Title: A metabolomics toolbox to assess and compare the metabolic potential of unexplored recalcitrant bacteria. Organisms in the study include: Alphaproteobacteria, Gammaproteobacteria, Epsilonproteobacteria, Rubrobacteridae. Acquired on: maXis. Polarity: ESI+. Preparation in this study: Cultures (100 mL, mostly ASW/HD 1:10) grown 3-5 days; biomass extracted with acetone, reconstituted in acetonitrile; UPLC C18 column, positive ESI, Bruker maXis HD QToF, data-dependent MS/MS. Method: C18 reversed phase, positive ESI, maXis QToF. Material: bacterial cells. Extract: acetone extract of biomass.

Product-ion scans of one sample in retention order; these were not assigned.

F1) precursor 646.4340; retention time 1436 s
Mass = 646.4351
int = 100

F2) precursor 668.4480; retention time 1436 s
Mass = 309.2814, 665.9546, 666.4576, 668.4476
int = 1, 1, 1, 100

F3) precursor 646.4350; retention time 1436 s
Mass = 646.4362
int = 100

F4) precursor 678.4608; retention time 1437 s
Mass = 646.4355, 646.9371, 647.4404, 647.9409, 676.4752, 676.9448, 678.4617
int = 12, 9, 3, 1, 7, 2, 100

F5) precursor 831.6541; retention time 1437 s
Mass = 829.6179, 831.6547
int = 31, 100

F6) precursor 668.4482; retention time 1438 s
Mass = 309.2802, 665.9548, 666.4559, 668.4482
int = 1, 2, 1, 100

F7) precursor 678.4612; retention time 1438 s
Mass = 309.2795, 646.4363, 646.9378, 647.4389, 647.9410, 676.4476, 676.4744, 676.9471, 678.4615
int = 1, 8, 6, 2, 1, 2, 5, 2, 100

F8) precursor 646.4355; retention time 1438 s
Mass = 646.4351, 646.7864
int = 100, 1

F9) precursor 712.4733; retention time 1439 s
Mass = 307.2638, 646.4346, 646.9374, 647.4368, 676.4756, 677.4512, 677.9548, 678.4613, 678.9636, 679.4644, 679.9662, 710.4855, 712.4747
int = 1, 4, 3, 1, 1, 1, 1, 15, 10, 5, 2, 1, 100

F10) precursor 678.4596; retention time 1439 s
Mass = 309.2812, 646.4346, 646.9368, 647.4380, 676.4456, 676.4741, 676.9492, 678.4614
int = 1, 6, 5, 2, 3, 5, 3, 100

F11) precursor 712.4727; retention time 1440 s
Mass = 307.2644, 646.4342, 646.9374, 647.4390, 676.4763, 677.4536, 677.9550, 678.4619, 678.9637, 679.4653, 679.9667, 710.4874, 712.4749
int = 1, 3, 2, 1, 1, 2, 1, 10, 8, 3, 1, 1, 100

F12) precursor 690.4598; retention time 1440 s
Mass = 655.4404, 655.9440, 656.4462, 690.4630
int = 1, 1, 1, 100

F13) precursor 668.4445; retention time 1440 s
Mass = 665.9555, 668.4485
int = 1, 100

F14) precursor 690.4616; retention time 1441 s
Mass = 655.4402, 687.9688, 688.4726, 688.9603, 690.4619
int = 1, 1, 1, 1, 100

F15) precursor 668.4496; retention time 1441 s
Mass = 666.9460, 668.4481
int = 1, 100

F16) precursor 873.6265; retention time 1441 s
Mass = 226.9518, 507.2797, 579.2993, 668.4475, 668.9511, 873.6296
int = 1, 1, 1, 1, 1, 100

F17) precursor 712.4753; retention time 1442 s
Mass = 646.4343, 646.9366, 647.4374, 676.9782, 677.4547, 677.9556, 678.4610, 678.9617, 679.4663, 680.4692, 696.7115, 710.4818, 710.9736, 712.4748
int = 3, 2, 1, 1, 4, 4, 7, 4, 2, 1, 1, 1, 1, 100

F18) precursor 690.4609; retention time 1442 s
Mass = 309.2814, 655.4398, 687.9673, 688.4697, 690.4603
int = 1, 1, 1, 1, 100

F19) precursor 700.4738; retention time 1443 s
Mass = 668.4482, 668.9492, 669.4514, 669.9530, 698.4559, 698.4870, 698.5617, 698.9567, 700.4741
int = 16, 12, 4, 1, 5, 6, 2, 5, 100

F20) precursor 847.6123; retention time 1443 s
Mass = 507.2784, 845.6042, 845.6611, 847.6129
int = 1, 1, 1, 100

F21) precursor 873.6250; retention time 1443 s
Mass = 226.9526, 507.2780, 668.4475, 668.9503, 871.6242, 873.6279
int = 1, 1, 1, 1, 1, 100

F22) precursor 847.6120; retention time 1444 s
Mass = 507.2783, 847.6132
int = 1, 100

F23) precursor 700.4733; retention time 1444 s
Mass = 668.4493, 668.9507, 669.4506, 669.9543, 698.4574, 698.4882, 698.5632, 698.9588, 700.4745
int = 6, 5, 2, 1, 3, 5, 2, 3, 100

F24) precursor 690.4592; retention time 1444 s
Mass = 309.2801, 687.9670, 688.4692, 690.4605
int = 1, 2, 2, 100

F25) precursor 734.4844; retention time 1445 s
Mass = 668.4482, 668.9485, 669.4520, 698.4877, 699.4631, 699.9708, 700.4734, 700.9758, 701.4769, 701.9778, 731.9924, 732.4921, 734.4870
int = 5, 3, 2, 1, 1, 1, 22, 19, 8, 3, 1, 1, 100

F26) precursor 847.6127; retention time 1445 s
Mass = 507.2790, 847.6121
int = 1, 100

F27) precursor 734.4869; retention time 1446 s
Mass = 668.4483, 668.9510, 669.4507, 698.4592, 698.9851, 699.4665, 699.9699, 700.4739, 700.9761, 701.4765, 701.9807, 731.9901, 732.4933, 734.4870
int = 3, 2, 1, 1, 1, 1, 1, 10, 8, 4, 1, 1, 1, 100

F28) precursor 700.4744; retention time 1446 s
Mass = 309.2816, 668.4487, 668.9487, 669.4531, 669.9534, 697.5552, 697.9959, 698.4532, 698.4877, 698.5608, 698.9542, 700.4734
int = 1, 8, 4, 2, 1, 1, 1, 4, 8, 4, 4, 100

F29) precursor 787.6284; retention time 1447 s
Mass = 124.0873, 663.4572, 734.4856, 734.9894, 785.1900, 785.5400, 785.5923, 786.0450, 787.6275
int = 4, 1, 2, 1, 1, 2, 6, 2, 100

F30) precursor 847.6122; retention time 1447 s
Mass = 507.2780, 847.6128
int = 1, 100
